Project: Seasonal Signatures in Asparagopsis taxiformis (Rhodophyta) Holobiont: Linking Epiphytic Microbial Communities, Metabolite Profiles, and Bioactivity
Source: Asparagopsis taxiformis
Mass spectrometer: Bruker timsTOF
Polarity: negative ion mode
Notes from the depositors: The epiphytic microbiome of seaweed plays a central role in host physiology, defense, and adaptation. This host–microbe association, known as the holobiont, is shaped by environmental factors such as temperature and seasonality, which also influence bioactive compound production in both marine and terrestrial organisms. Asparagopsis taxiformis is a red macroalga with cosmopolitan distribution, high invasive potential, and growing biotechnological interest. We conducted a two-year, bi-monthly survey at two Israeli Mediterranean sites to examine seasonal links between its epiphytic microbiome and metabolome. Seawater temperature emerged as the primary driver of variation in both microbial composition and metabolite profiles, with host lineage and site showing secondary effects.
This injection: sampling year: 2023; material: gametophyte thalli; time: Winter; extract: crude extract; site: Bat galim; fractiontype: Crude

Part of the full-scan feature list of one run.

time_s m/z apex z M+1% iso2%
13 235.9056 1.3e3 - - -
13 262.9079 1.2e3 - - -
14 306.8976 1.5e3 - - -
15 162.9602 1.7e3 - - -
16 140.9783 1.4e3 - - -
19 116.9506 1.1e3 - - -
20 310.8784 1.2e3 - - -
28 250.7394 3.3e3 - - -
30 243.0628 3.8e3 - - -
30 206.9127 3.8e3 - - -
30 291.0077 3.7e3 - - -
30 340.9874 3.6e3 - - -
30 204.0006 3.3e3 - - -
30 185.0078 3.1e3 - - -
30 325.1023 3.0e3 - - -
30 120.9703 2.8e3 - - -
32 112.9382 3.4e3 - - -
32 302.8304 3.2e3 - - -
32 346.7786 3.2e3 - - -
32 302.9340 3.1e3 - - -
32 344.7815 3.0e3 - - -
32 182.9381 3.0e3 - - -
32 346.7386 2.6e3 - - -
34 162.9655 3.8e3 - - -
34 362.9427 3.8e3 - - -
34 140.9193 3.3e3 - - -
34 319.9950 3.2e3 - - -
34 321.0685 3.1e3 - - -
34 142.9173 3.1e3 - - -
34 136.9675 3.0e3 - - -
34 348.7368 2.2e3 - - -
34 403.0710 2.0e3 - - -
36 299.0062 3.6e3 - - -
36 247.9796 3.4e3 - - -
36 269.0137 3.4e3 - - -
36 117.0047 3.2e3 - - -
36 238.9063 3.1e3 - - -
38 144.9996 3.4e3 - - -
38 400.8237 2.8e3 - - -
38 358.8705 2.5e3 - - -
38 330.0232 2.4e3 - - -
38 331.0207 1.8e3 - - -
38 178.8444 1.7e3 - - -
38 284.9944 1.7e3 - - -
39 115.0252 3.0e3 - - -
39 287.0116 2.9e3 - - -
39 132.9830 2.2e3 - - -
39 220.9965 2.2e3 - - -
39 374.9931 2.0e3 - - -
45 109.9333 2.6e3 - - -
45 111.9304 2.4e3 - - -
45 215.8491 2.3e3 - - -
48 263.8357 3.2e3 - - -
48 261.8379 3.1e3 - - -
48 140.9518 1.8e3 - - -
48 388.6635 1.7e3 - - -
48 390.6621 1.7e3 - - -
50 248.8246 3.3e3 - - -
50 162.9116 1.1e3 - - -
52 258.8438 1.8e3 - - -
54 299.8757 1.6e3 - - -
57 271.8443 1.8e3 - - -
58 254.8178 2.4e3 - - -
66 440.6454 1.8e3 - - -
67 439.6476 1.4e3 - - -
72 563.5544 2.3e3 - - -
72 148.9621 1.7e3 - - -
83 404.7251 1.3e3 - - -
84 162.9120 2.0e3 - - -
84 531.6302 2.0e3 - - -
84 121.0295 1.3e3 - - -
89 255.2332 1.3e3 - - -
97 448.6397 1.9e3 - - -
99 312.8234 2.2e3 - - -
99 256.8913 1.2e3 - - -
102 446.6409 2.8e3 - - -
102 132.9830 1.3e3 - - -
107 244.9319 1.2e3 - - -
116 346.8781 1.7e3 - - -
117 100.9732 2.1e3 - - -
118 122.9679 1.1e3 - - -
123 280.9057 1.9e3 - - -
127 140.9657 1.5e3 - - -
130 264.9262 1.4e3 - - -
132 116.9508 1.6e3 - - -
135 198.9544 1.4e3 - - -
138 256.8910 1.2e3 - - -
140 248.7562 2.9e3 - - -
141 235.9059 1.2e3 - - -
145 322.8642 1.1e3 - - -
147 148.9465 2.6e3 - - -
147 254.7501 2.4e3 - - -
147 182.8252 2.2e3 - - -
148 388.8346 1.3e3 - - -
149 180.8272 1.2e3 - - -
149 280.9051 1.2e3 - - -
150 328.7236 3.2e3 - - -
151 116.9507 1.8e3 - - -
153 326.7259 2.5e3 - - -
153 162.8410 1.8e3 - - -
156 160.8433 2.9e3 - - -
156 158.8452 1.5e3 - - -
156 176.9364 1.4e3 - - -
157 330.7216 1.7e3 - - -
160 280.9047 1.3e3 - - -
161 306.8978 1.3e3 - - -
164 176.9364 1.7e3 - - -
174 388.8341 1.4e3 - - -
189 176.9363 1.5e3 - - -
192 116.9507 1.4e3 - - -
195 262.9080 1.4e3 - - -
201 100.9732 1.7e3 - - -
212 388.8349 1.3e3 - - -
215 248.8151 2.5e3 - - -
216 196.8732 2.7e3 - - -
219 192.8790 3.8e3 - - -
223 250.8129 1.7e3 - - -
224 188.9058 1.3e3 - - -
225 116.9507 1.8e3 - - -
225 174.9926 1.4e3 - - -
228 388.8356 1.1e3 - - -
230 254.7499 1.7e3 - - -
235 235.9056 1.5e3 - - -
236 255.2331 1.3e3 - - -
238 262.9076 1.9e3 - - -
239 264.9261 1.8e3 - - -
240 372.8234 2.4e3 - - -
240 346.8475 1.2e3 - - -
241 156.9433 2.6e3 - - -
245 361.8676 1.1e3 - - -
247 144.9756 2.4e3 - - -
247 500.8160 1.6e3 - - -
247 194.8758 1.0e3 - - -
249 246.9297 2.4e3 - - -
250 114.8958 2.0e3 - - -
252 240.8235 3.6e3 - - -
252 236.8288 3.5e3 - - -
252 306.8979 1.8e3 - - -
253 116.8934 2.1e3 - - -
253 291.8965 1.7e3 - - -
257 420.1881 2.9e3 - - -
261 194.9062 2.2e3 - - -
266 182.9892 1.4e3 - - -
268 204.9711 1.6e3 - - -
270 262.9079 1.4e3 - - -
271 288.8877 3.1e3 - - -
272 282.7758 2.6e3 - - -
272 284.7735 1.8e3 - - -
274 228.8134 1.5e3 - - -
274 144.0454 1.4e3 - - -
277 434.8445 2.2e3 - - -
280 230.8115 1.6e3 - - -
282 294.7628 3.0e3 - - -
283 380.7155 1.3e3 - - -
284 420.6596 1.3e3 - - -
285 180.8273 2.3e3 - - -
285 418.6615 1.4e3 - - -
285 368.7452 1.3e3 - - -
286 362.7514 1.5e3 - - -
288 366.7475 3.4e3 - - -
288 364.7493 3.3e3 - - -
288 340.7505 1.9e3 - - -
289 242.1767 3.0e3 - - -
289 270.9429 1.4e3 - - -
290 292.7648 3.1e3 - - -
290 184.8231 1.9e3 - - -
291 334.7568 2.2e3 - - -
294 365.1975 1.3e3 - - -
296 286.8120 2.3e3 - - -
298 182.9889 1.9e3 - - -
301 181.1348 3.4e3 - - -
301 299.0447 1.7e3 - - -
301 367.2126 1.2e3 - - -
303 402.8336 1.9e3 - - -
304 116.9508 1.2e3 - - -
305 460.6351 2.5e3 - - -
305 284.8149 2.3e3 - - -
305 328.7236 2.2e3 - - -
307 302.7899 2.0e3 - - -
307 326.7257 1.9e3 - - -
307 458.6368 1.8e3 - - -
308 462.6334 1.9e3 - - -
309 173.0457 1.6e3 - - -
310 126.9222 2.1e3 - - -
312 254.8892 3.7e3 - - -
312 202.8991 3.5e3 - - -
312 160.9464 3.5e3 - - -
312 204.8969 2.9e3 - - -
312 124.9245 2.4e3 - - -
312 144.9650 2.0e3 - - -
312 278.7496 1.9e3 - - -
312 162.8411 1.4e3 - - -
317 158.8452 1.6e3 - - -
318 462.6702 3.4e3 - - -
318 240.7523 2.8e3 - - -
318 454.6779 2.7e3 - - -
318 238.7540 2.3e3 - - -
318 406.6341 2.2e3 - - -
319 160.8432 2.6e3 - - -
320 261.0602 3.3e3 - - -
